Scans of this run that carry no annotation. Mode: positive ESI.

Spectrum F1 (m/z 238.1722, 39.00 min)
192.0734(338) 105.0674(1000) 80.0485(218) 65.0372(393)

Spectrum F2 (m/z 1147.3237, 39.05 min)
1147.3254(1000) 1112.2557(138) 504.1239(62) 445.1214(146) 430.0908(287) 429.0837(397) 372.0921(124) 371.3551(27) 371.1022(80) 371.0867(109) 369.9097(80) 355.0935(159) 355.0673(349) 342.0189(54) 341.0206(309) 266.9889(90) 221.0805(159)

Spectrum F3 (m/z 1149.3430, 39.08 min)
1149.3591(446) 1114.2896(371) 1114.2697(124) 447.1349(78) 430.0878(231) 372.1074(554) 371.0826(1000) 357.0703(357) 355.0640(140) 269.0034(243)

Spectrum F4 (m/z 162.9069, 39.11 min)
132.0791(266) 130.0629(738) 117.0572(1000) 106.0701(143) 106.0607(333) 104.0595(47) 103.0478(94) 98.9702(92) 94.0632(45) 91.0533(44) 89.0358(87) 84.0830(254) 80.0546(165) 77.0361(324) 61.9289(291) 57.0723(297)

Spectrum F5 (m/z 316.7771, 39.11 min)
259.0858(434) 256.2711(647) 246.1114(211) 174.0093(266) 140.9013(80) 107.9651(70) 83.0459(61) 82.9457(374) 80.9510(1000)

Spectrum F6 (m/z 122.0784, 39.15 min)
120.0796(275) 107.0764(116) 107.0684(347) 106.0644(1000) 93.0589(364) 92.0449(134) 80.0491(50) 79.0559(446) 79.0462(74) 78.0354(197) 77.0405(477) 77.0357(194) 67.0479(91) 66.0574(159) 65.0401(135) 62.9330(44) 51.0274(308) 50.0162(79)

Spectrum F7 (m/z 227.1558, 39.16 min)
209.1416(161) 209.0998(323) 209.0723(1000) 199.1013(157) 197.0882(626) 184.1045(303) 182.0721(700) 169.0961(435) 114.0924(715) 90.9771(213) 85.9470(517) 81.0720(311) 55.0576(83)

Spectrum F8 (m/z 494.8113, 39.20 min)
453.7917(452) 453.7677(149) 408.7866(1000) 363.7981(225) 318.8046(471) 318.7830(125) 289.7900(159) 274.7872(116) 273.7927(154) 172.8652(61) 80.9490(98)

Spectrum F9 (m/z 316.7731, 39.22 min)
298.2562(388) 281.2488(282) 256.2609(180) 174.0187(1000) 120.0411(62) 82.9461(511) 80.9472(884)

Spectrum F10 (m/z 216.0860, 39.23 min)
198.1208(245) 198.1065(1000) 154.0875(72) 133.9320(202) 126.0905(228) 92.9045(70) 86.0996(162) 70.0667(207) 69.0366(97)

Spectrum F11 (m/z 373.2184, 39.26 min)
373.2150(1000) 357.0667(374) 315.1944(43) 268.9979(561) 267.9995(79) 267.0038(424) 252.9723(76) 252.9599(317) 251.9682(38) 250.9696(402) 248.9954(76) 224.9390(36) 222.9380(54) 198.8693(34) 184.9767(33) 111.0447(25) 80.9470(38) 75.0478(31) 73.0485(126)

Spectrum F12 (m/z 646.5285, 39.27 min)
646.5295(1000) 101.0582(49)

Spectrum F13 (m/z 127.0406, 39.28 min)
85.9351(264) 73.9301(132) 70.0686(173) 69.0364(64) 68.0229(42) 59.9323(1000) 57.9379(879) 53.0469(56)

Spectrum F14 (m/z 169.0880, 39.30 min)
141.0519(222) 123.0931(828) 115.0571(1000)

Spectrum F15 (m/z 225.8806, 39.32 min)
211.1168(210) 210.0373(187) 196.1136(135) 191.1049(89) 182.0652(87) 181.0962(227) 168.0785(219) 167.0718(229) 166.0753(83) 155.0567(160) 153.0730(239) 143.9597(328) 142.1006(173) 139.9888(190) 126.9650(172) 114.9641(86) 114.9550(315) 99.9707(313) 98.9617(1000) 84.9449(133) 84.0785(133) 82.9421(103) 81.0737(174) 80.9488(195) 79.0532(143) 67.0562(184) 58.9451(216) 57.9380(410)

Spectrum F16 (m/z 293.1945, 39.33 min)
201.0499(434) 183.0424(52) 149.0238(280) 91.0555(1000)

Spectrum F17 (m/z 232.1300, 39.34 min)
214.1520(402) 214.1137(1000) 214.0983(402) 142.0888(655) 142.0762(491) 96.0804(135) 87.0403(513) 84.0494(378) 70.0674(115) 55.0581(408)

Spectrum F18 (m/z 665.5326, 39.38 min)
665.5291(1000) 552.3425(28)

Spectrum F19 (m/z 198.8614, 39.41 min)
181.1231(136) 181.1130(1000) 169.0797(351) 154.0660(126) 153.0459(125) 138.0628(119) 123.0430(75) 123.0308(112) 121.0269(111) 83.0889(123) 80.9499(243) 77.0392(44) 70.0692(113) 69.0722(56)

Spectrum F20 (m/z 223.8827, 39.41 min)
208.0419(382) 208.0266(605) 207.0398(477) 191.9989(888) 191.0059(489) 189.9874(244) 141.9332(1000) 137.9650(285) 133.0849(204) 130.0667(151) 107.9680(46) 96.9383(783) 91.0538(84) 89.0631(125) 85.9450(41) 80.9504(338) 67.9361(219) 57.0731(67) 56.0526(99)

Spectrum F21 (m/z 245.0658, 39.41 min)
217.1376(558) 217.1230(186) 203.0839(180) 181.0964(170) 160.0744(638) 159.0849(636) 128.0586(571) 123.0759(560) 100.9624(887) 87.0451(1000) 80.0510(113) 79.0522(448) 77.0375(443)

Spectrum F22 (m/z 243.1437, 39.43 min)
226.1026(502) 225.1190(250) 225.0714(125) 212.0795(243) 211.0788(364) 211.0552(1000) 187.0797(114) 184.0892(226) 181.0734(337) 178.0769(445) 154.0602(104) 128.0666(189) 98.9624(249) 57.9373(63)

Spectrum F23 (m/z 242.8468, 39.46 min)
226.0879(1000) 211.0512(386) 197.0953(560) 184.9769(362) 133.0751(613) 126.9710(150) 116.0728(430)

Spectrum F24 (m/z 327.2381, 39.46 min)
327.2373(88) 251.0497(55) 233.0354(192) 229.1090(53) 228.0854(55) 215.0232(253) 187.0309(86) 174.9903(188) 168.0554(122) 153.0707(186) 152.0597(361) 151.0564(56) 98.9848(1000) 80.9769(87) 77.0409(116)

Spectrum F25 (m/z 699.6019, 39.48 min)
682.4783(1000) 429.2907(397) 426.3266(612) 119.0866(209)

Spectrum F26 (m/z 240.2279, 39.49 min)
200.1024(118) 156.0786(417) 154.0736(1000) 133.0624(289) 102.1228(169) 80.0535(75) 65.0405(135)

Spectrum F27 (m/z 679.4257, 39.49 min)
679.4328(86) 623.3651(40) 567.3102(58) 567.2783(173) 511.2433(1000) 455.1758(258) 399.1123(97) 343.0488(233)

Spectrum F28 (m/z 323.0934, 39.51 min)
305.1502(121) 193.0198(241) 180.0780(93) 153.0966(258) 84.0241(127) 80.9492(1000) 53.0032(202)

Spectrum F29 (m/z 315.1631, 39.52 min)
297.1057(586) 82.9481(310) 80.9464(1000)

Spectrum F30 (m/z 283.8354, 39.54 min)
149.0533(167) 107.9694(142) 89.0584(1000) 80.9554(123) 80.9474(739)

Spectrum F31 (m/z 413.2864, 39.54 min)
367.3867(138) 301.1556(1000) 175.0065(95) 111.0396(76) 91.0592(138) 80.9488(454)

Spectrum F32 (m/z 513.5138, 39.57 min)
495.3923(1000) 256.8235(960) 80.9532(270) 71.0894(126)

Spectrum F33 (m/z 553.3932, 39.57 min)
553.3853(1000) 313.1794(453) 313.1546(40)

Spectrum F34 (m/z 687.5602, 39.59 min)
431.0921(668) 430.1049(111) 430.0771(445) 429.0885(1000) 427.3027(333) 350.3380(402) 344.0179(99) 343.0292(99) 342.0197(397) 80.9480(97)

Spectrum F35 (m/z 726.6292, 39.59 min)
681.4658(1000) 551.5130(580) 453.3660(132) 413.3300(251) 269.2508(405) 196.8683(173)

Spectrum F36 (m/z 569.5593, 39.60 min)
569.5604(1000) 284.2942(106) 284.2633(106) 107.9657(130) 80.9544(56)

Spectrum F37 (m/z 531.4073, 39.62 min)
531.4033(1000) 273.1937(78) 105.0007(957) 85.1097(44) 62.9935(150) 57.0763(71)

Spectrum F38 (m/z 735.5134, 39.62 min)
735.5104(1000) 519.3138(181) 360.7490(151)

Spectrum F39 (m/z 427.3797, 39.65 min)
185.1111(1000) 101.0631(286) 101.0560(369) 85.1019(169)

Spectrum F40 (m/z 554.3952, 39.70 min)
554.3990(1000) 314.1942(34) 314.1679(137) 313.1831(513) 223.0602(29) 80.9513(52)

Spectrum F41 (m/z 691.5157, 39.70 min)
691.5106(1000) 545.4578(48) 435.2639(21) 289.9208(17)

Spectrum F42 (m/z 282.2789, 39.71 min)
282.2823(1000) 152.0246(48) 134.0979(179) 80.9461(177) 69.0300(128)

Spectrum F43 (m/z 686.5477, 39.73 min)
686.5549(1000) 523.4685(301) 431.0883(645) 430.0962(180) 430.0830(186) 429.0944(464) 386.9486(171) 357.0579(254) 356.0829(109) 343.0184(838) 342.0172(267) 341.0327(160) 341.0132(53) 340.9988(160) 326.9834(105) 283.0477(49) 281.0651(97) 268.0003(426) 267.0009(404) 242.9323(45) 223.0883(130) 223.0719(173) 222.0876(259) 207.0269(406) 185.0767(157) 147.0671(217)

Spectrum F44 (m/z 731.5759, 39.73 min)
69.0482(1000)

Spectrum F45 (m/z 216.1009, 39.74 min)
198.1091(1000) 188.1370(57) 153.0563(52) 133.9278(97) 126.0903(375) 86.0982(233) 86.0925(78) 84.0842(115) 70.0703(70)

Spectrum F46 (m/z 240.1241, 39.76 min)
223.1015(192) 190.9973(89) 134.0733(149) 133.0619(1000) 132.0628(295) 107.0650(498) 107.0545(133) 103.1257(65) 80.0512(776)

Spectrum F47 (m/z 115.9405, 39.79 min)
74.9394(325) 73.9326(54) 70.0655(550) 57.9365(1000)

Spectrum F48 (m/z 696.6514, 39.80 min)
311.3106(354) 311.2919(1000) 196.8655(141)

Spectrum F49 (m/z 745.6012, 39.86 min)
283.8482(1000)

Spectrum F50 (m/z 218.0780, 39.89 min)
201.1036(55) 200.1260(1000) 182.1175(52) 156.0961(73) 156.0776(48) 128.1100(102) 110.1018(41) 85.0293(48) 84.0830(212) 70.0688(114) 56.0527(77)

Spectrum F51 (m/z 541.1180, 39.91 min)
541.1140(1000) 284.0570(381) 283.2590(114) 282.0430(152)

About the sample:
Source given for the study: vinegar
Mass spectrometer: Agilent 5977B,  TripleTOF5600
Material: commercial vinegar
Project: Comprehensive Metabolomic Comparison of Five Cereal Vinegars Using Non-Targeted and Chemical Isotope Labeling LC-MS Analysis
